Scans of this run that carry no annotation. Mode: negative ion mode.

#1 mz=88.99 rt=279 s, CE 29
| m/z | rel. int. |
|---|---|
| 88.76 | 100 |
| 87.79 | 9 |

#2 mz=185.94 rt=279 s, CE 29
| m/z | rel. int. |
|---|---|
| 166.92 | 100 |
| 141.05 | 75 |
| 124.96 | 58 |
| 185.98 | 38 |
| 167.92 | 33 |
| 147.89 | 33 |
| 123.82 | 31 |
| 165.83 | 28 |
| 146.84 | 27 |
| 92.94 | 21 |
| 140.09 | 18 |
| 142.00 | 17 |
| 91.77 | 16 |
| 116.00 | 15 |
| 122.80 | 14 |
| 155.06 | 12 |
| 145.69 | 11 |
| 148.91 | 11 |
| 90.89 | 9 |
| 134.88 | 8 |
| 169.08 | 8 |
| 89.88 | 7 |
| 121.89 | 6 |
| 153.94 | 6 |
| 152.91 | 5 |
| 116.88 | 5 |
| 110.04 | 5 |
| 114.94 | 5 |
| 104.75 | 4 |
| 102.62 | 4 |
| 110.96 | 4 |
| 156.11 | 4 |
| 93.88 | 3 |
| 125.90 | 3 |
| 136.90 | 3 |
| 73.88 | 3 |

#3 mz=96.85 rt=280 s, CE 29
| m/z | rel. int. |
|---|---|
| 96.74 | 100 |
| 52.67 | 2 |

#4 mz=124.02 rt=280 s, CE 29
| m/z | rel. int. |
|---|---|
| 123.84 | 100 |
| 61.81 | 69 |
| 79.63 | 44 |
| 90.73 | 20 |
| 96.79 | 11 |
| 104.96 | 7 |
| 59.83 | 7 |
| 91.74 | 4 |
| 80.97 | 3 |
| 94.93 | 2 |
| 103.91 | 2 |

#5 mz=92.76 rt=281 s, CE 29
| m/z | rel. int. |
|---|---|
| 92.84 | 100 |
| 61.92 | 1 |

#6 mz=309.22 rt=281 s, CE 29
| m/z | rel. int. |
|---|---|
| 291.18 | 100 |
| 211.13 | 12 |
| 292.34 | 4 |

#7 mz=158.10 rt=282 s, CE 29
| m/z | rel. int. |
|---|---|
| 158.08 | 100 |
| 112.77 | 1 |
| 139.02 | 1 |
| 128.84 | 1 |

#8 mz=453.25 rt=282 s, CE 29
| m/z | rel. int. |
|---|---|
| 291.12 | 100 |
| 273.15 | 64 |
| 178.84 | 53 |
| 435.39 | 46 |
| 438.40 | 45 |
| 142.70 | 31 |
| 292.36 | 24 |
| 150.94 | 20 |
| 293.35 | 19 |
| 160.87 | 18 |
| 301.12 | 15 |
| 275.17 | 12 |
| 333.26 | 11 |
| 274.29 | 11 |
| 409.08 | 8 |
| 436.19 | 7 |
| 439.49 | 6 |
| 334.36 | 5 |
| 218.19 | 5 |
| 148.74 | 5 |
| 453.23 | 4 |
| 203.05 | 4 |
| 151.97 | 3 |
| 164.82 | 3 |
| 217.14 | 3 |
| 377.21 | 3 |
| 338.48 | 3 |
| 276.22 | 2 |
| 397.35 | 2 |
| 396.43 | 2 |

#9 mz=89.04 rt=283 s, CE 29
| m/z | rel. int. |
|---|---|
| 88.72 | 100 |
| 58.90 | 1 |

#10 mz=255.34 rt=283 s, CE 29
| m/z | rel. int. |
|---|---|
| 255.30 | 100 |
| 237.17 | 56 |
| 211.01 | 41 |
| 235.98 | 31 |
| 211.90 | 25 |
| 224.97 | 22 |
| 195.15 | 12 |
| 209.99 | 11 |
| 193.09 | 11 |
| 153.07 | 8 |
| 183.93 | 7 |
| 183.09 | 6 |
| 238.19 | 5 |
| 181.20 | 5 |
| 196.04 | 5 |
| 217.02 | 5 |
| 222.10 | 5 |
| 227.35 | 4 |
| 155.14 | 4 |
| 248.97 | 4 |
| 171.23 | 4 |
| 194.27 | 3 |
| 186.26 | 3 |
| 227.99 | 3 |
| 225.95 | 2 |
| 165.97 | 2 |
| 209.22 | 2 |
| 223.01 | 2 |
| 164.81 | 2 |
| 197.13 | 2 |
| 111.98 | 2 |
| 228.95 | 2 |
| 137.06 | 2 |
| 226.55 | 1 |
| 114.83 | 1 |

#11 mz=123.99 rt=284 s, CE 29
| m/z | rel. int. |
|---|---|
| 123.86 | 100 |
| 61.76 | 48 |
| 79.56 | 45 |
| 90.86 | 23 |
| 104.76 | 8 |
| 59.63 | 5 |
| 96.85 | 4 |
| 93.01 | 4 |
| 108.90 | 4 |
| 95.97 | 2 |
| 94.04 | 1 |
| 106.05 | 1 |
| 73.90 | 1 |

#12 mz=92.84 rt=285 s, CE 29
| m/z | rel. int. |
|---|---|
| 92.78 | 100 |
| 74.87 | 1 |

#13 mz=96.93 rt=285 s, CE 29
| m/z | rel. int. |
|---|---|
| 96.85 | 100 |
| 52.73 | 4 |

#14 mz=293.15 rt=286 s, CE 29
| m/z | rel. int. |
|---|---|
| 236.09 | 100 |
| 221.18 | 33 |

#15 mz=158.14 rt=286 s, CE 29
| m/z | rel. int. |
|---|---|
| 158.08 | 100 |
| 112.91 | 1 |
| 114.88 | 1 |
| 139.03 | 1 |

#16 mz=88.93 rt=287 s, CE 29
| m/z | rel. int. |
|---|---|
| 88.83 | 100 |
| 74.96 | 1 |

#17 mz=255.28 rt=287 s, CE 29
| m/z | rel. int. |
|---|---|
| 255.40 | 100 |
| 237.11 | 70 |
| 235.89 | 29 |
| 210.99 | 21 |
| 238.13 | 14 |
| 223.01 | 13 |
| 226.79 | 11 |
| 209.08 | 11 |
| 225.32 | 9 |
| 212.38 | 7 |
| 98.85 | 6 |
| 227.97 | 6 |
| 195.04 | 5 |
| 241.95 | 4 |
| 154.92 | 4 |
| 215.01 | 4 |
| 241.15 | 4 |
| 155.83 | 3 |
| 171.99 | 3 |
| 194.27 | 3 |
| 175.14 | 3 |
| 210.00 | 3 |
| 80.74 | 3 |
| 239.92 | 3 |
| 132.88 | 3 |
| 238.85 | 3 |
| 108.64 | 2 |
| 206.95 | 2 |
| 127.72 | 2 |
| 122.84 | 2 |
| 167.13 | 2 |
| 196.92 | 2 |
| 187.07 | 2 |
| 193.03 | 2 |
| 171.06 | 2 |
| 180.84 | 2 |

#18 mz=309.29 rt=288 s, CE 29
| m/z | rel. int. |
|---|---|
| 291.21 | 100 |
| 292.15 | 16 |
| 170.97 | 14 |
| 201.15 | 8 |
| 227.09 | 7 |
| 273.18 | 6 |
| 209.06 | 4 |
| 247.14 | 3 |

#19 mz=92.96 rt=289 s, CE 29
| m/z | rel. int. |
|---|---|
| 92.83 | 100 |
| 73.04 | 1 |

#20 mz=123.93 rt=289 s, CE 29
| m/z | rel. int. |
|---|---|
| 123.92 | 100 |
| 79.58 | 55 |
| 61.78 | 42 |
| 90.78 | 22 |
| 104.89 | 11 |
| 91.81 | 7 |
| 59.81 | 6 |
| 103.87 | 2 |

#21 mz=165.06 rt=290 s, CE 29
| m/z | rel. int. |
|---|---|
| 136.84 | 100 |
| 147.01 | 93 |
| 149.05 | 74 |
| 132.79 | 67 |
| 120.97 | 59 |
| 92.78 | 50 |
| 164.99 | 45 |
| 100.95 | 43 |
| 148.38 | 32 |
| 133.87 | 30 |
| 101.76 | 29 |
| 74.67 | 28 |
| 73.81 | 26 |
| 135.75 | 26 |
| 60.64 | 22 |
| 146.28 | 21 |
| 131.84 | 20 |
| 86.95 | 19 |
| 149.97 | 17 |
| 99.83 | 16 |
| 121.88 | 13 |
| 102.89 | 13 |
| 134.87 | 13 |
| 75.83 | 12 |
| 119.90 | 11 |
| 83.79 | 10 |
| 137.83 | 9 |
| 84.92 | 9 |
| 118.06 | 8 |
| 59.76 | 8 |
| 91.93 | 7 |
| 117.16 | 7 |
| 70.95 | 5 |
| 103.88 | 5 |
| 142.87 | 5 |
| 76.79 | 5 |

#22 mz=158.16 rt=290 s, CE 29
| m/z | rel. int. |
|---|---|
| 158.10 | 100 |
| 112.95 | 2 |
| 138.89 | 1 |
| 114.85 | 1 |
| 128.99 | 1 |

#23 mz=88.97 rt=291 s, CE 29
| m/z | rel. int. |
|---|---|
| 88.77 | 100 |
| 76.02 | 1 |
| 71.04 | 1 |

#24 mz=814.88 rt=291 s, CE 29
| m/z | rel. int. |
|---|---|
| 633.35 | 100 |
| 634.27 | 53 |
| 752.24 | 45 |
| 507.61 | 39 |
| 667.47 | 35 |
| 799.51 | 33 |
| 795.26 | 31 |
| 669.66 | 31 |
| 511.29 | 30 |
| 713.40 | 29 |
| 530.59 | 29 |
| 668.51 | 28 |
| 483.19 | 25 |
| 504.68 | 23 |
| 783.50 | 23 |
| 489.51 | 22 |
| 735.95 | 20 |
| 797.27 | 19 |
| 487.40 | 19 |
| 651.09 | 18 |
| 659.63 | 18 |
| 696.21 | 17 |
| 373.42 | 16 |
| 743.53 | 14 |
| 758.28 | 14 |
| 649.32 | 14 |
| 796.46 | 14 |
| 615.51 | 14 |
| 679.39 | 12 |
| 769.35 | 12 |
| 693.44 | 11 |
| 770.96 | 9 |
| 311.49 | 9 |
| 326.99 | 9 |
| 491.66 | 9 |
| 781.67 | 9 |

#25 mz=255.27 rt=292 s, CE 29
| m/z | rel. int. |
|---|---|
| 255.22 | 100 |
| 237.22 | 42 |
| 210.92 | 32 |
| 236.24 | 16 |
| 238.22 | 13 |
| 193.27 | 9 |
| 212.07 | 8 |
| 194.37 | 8 |
| 235.13 | 6 |
| 228.90 | 6 |
| 187.93 | 5 |
| 172.27 | 5 |
| 192.06 | 5 |
| 240.25 | 4 |
| 246.40 | 4 |
| 222.59 | 3 |
| 227.31 | 3 |
| 209.49 | 3 |
| 125.07 | 3 |
| 89.83 | 2 |
| 225.75 | 2 |
| 228.22 | 2 |
| 157.09 | 2 |
| 223.54 | 2 |
| 196.15 | 2 |
| 207.37 | 2 |
| 170.26 | 2 |
| 241.95 | 2 |
| 156.18 | 1 |
| 251.93 | 1 |
| 195.08 | 1 |

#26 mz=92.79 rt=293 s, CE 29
| m/z | rel. int. |
|---|---|
| 92.83 | 100 |
| 72.93 | 1 |

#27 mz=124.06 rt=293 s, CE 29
| m/z | rel. int. |
|---|---|
| 123.81 | 100 |
| 61.70 | 61 |
| 79.73 | 28 |
| 90.75 | 16 |
| 79.04 | 10 |
| 106.23 | 6 |
| 59.70 | 4 |
| 91.81 | 4 |
| 104.62 | 3 |

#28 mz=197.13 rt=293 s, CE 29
| m/z | rel. int. |
|---|---|
| 179.03 | 100 |
| 153.07 | 42 |
| 180.06 | 3 |
| 180.93 | 3 |

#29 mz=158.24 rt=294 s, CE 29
| m/z | rel. int. |
|---|---|
| 158.03 | 100 |
| 114.77 | 2 |
| 112.91 | 2 |
| 138.99 | 1 |

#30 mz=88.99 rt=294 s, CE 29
| m/z | rel. int. |
|---|---|
| 88.82 | 100 |
| 87.96 | 14 |

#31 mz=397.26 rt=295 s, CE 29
| m/z | rel. int. |
|---|---|
| 160.93 | 100 |
| 178.96 | 90 |
| 142.89 | 44 |
| 118.89 | 21 |
| 130.94 | 13 |
| 148.84 | 7 |
| 124.96 | 5 |
| 158.94 | 5 |
| 112.81 | 5 |

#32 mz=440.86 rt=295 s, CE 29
| m/z | rel. int. |
|---|---|
| 342.11 | 100 |
| 423.42 | 96 |
| 401.09 | 42 |
| 397.05 | 41 |
| 245.27 | 36 |
| 183.04 | 30 |
| 405.38 | 24 |
| 441.00 | 22 |
| 228.09 | 16 |
| 162.94 | 16 |
| 173.02 | 15 |
| 422.51 | 14 |
| 364.50 | 14 |
| 171.01 | 14 |
| 381.23 | 14 |
| 351.10 | 14 |
| 418.22 | 13 |
| 281.29 | 12 |
| 169.06 | 11 |
| 395.63 | 11 |
| 392.99 | 11 |
| 215.09 | 11 |
| 286.42 | 11 |
| 352.53 | 11 |
| 324.51 | 10 |
| 201.00 | 10 |
| 365.40 | 10 |
| 184.55 | 10 |
| 391.58 | 9 |
| 327.32 | 9 |
| 318.44 | 9 |
| 335.01 | 8 |
| 271.30 | 8 |
| 315.31 | 8 |
| 379.08 | 7 |
| 255.19 | 7 |

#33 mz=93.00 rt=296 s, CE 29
| m/z | rel. int. |
|---|---|
| 92.81 | 100 |
| 63.90 | 1 |
| 60.08 | 1 |
| 72.96 | 1 |

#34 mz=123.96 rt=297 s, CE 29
| m/z | rel. int. |
|---|---|
| 123.87 | 100 |
| 61.78 | 41 |
| 79.62 | 39 |
| 90.82 | 15 |
| 78.54 | 8 |
| 104.87 | 7 |
| 92.81 | 4 |
| 103.90 | 4 |
| 105.88 | 3 |
| 109.00 | 2 |
| 107.87 | 2 |
| 106.97 | 1 |

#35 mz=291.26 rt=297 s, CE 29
| m/z | rel. int. |
|---|---|
| 160.96 | 100 |
| 100.74 | 20 |
| 112.88 | 11 |
| 158.85 | 8 |
| 142.84 | 7 |
| 98.83 | 3 |
| 96.74 | 2 |
| 246.97 | 2 |

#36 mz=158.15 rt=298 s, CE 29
| m/z | rel. int. |
|---|---|
| 158.02 | 100 |
| 114.83 | 3 |
| 112.93 | 2 |
| 138.98 | 1 |
| 128.79 | 1 |

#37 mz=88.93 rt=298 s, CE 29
| m/z | rel. int. |
|---|---|
| 88.83 | 100 |
| 88.05 | 17 |

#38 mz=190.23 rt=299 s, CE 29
| m/z | rel. int. |
|---|---|
| 190.16 | 100 |
| 189.18 | 4 |

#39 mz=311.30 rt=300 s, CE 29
| m/z | rel. int. |
|---|---|
| 293.10 | 100 |
| 171.00 | 25 |
| 294.19 | 18 |
| 139.09 | 14 |
| 211.09 | 7 |
| 275.14 | 3 |
| 172.08 | 2 |
| 201.17 | 2 |

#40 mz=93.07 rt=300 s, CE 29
| m/z | rel. int. |
|---|---|
| 92.77 | 100 |
| 61.95 | 1 |

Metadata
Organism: Nicotiana tabacum
Sample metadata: strain: White Burley; material: leaf; method: LC-MS negative ion mode, Thermo LTQ
Dataset: M-CMV infected Nicotiana tabacum
Repository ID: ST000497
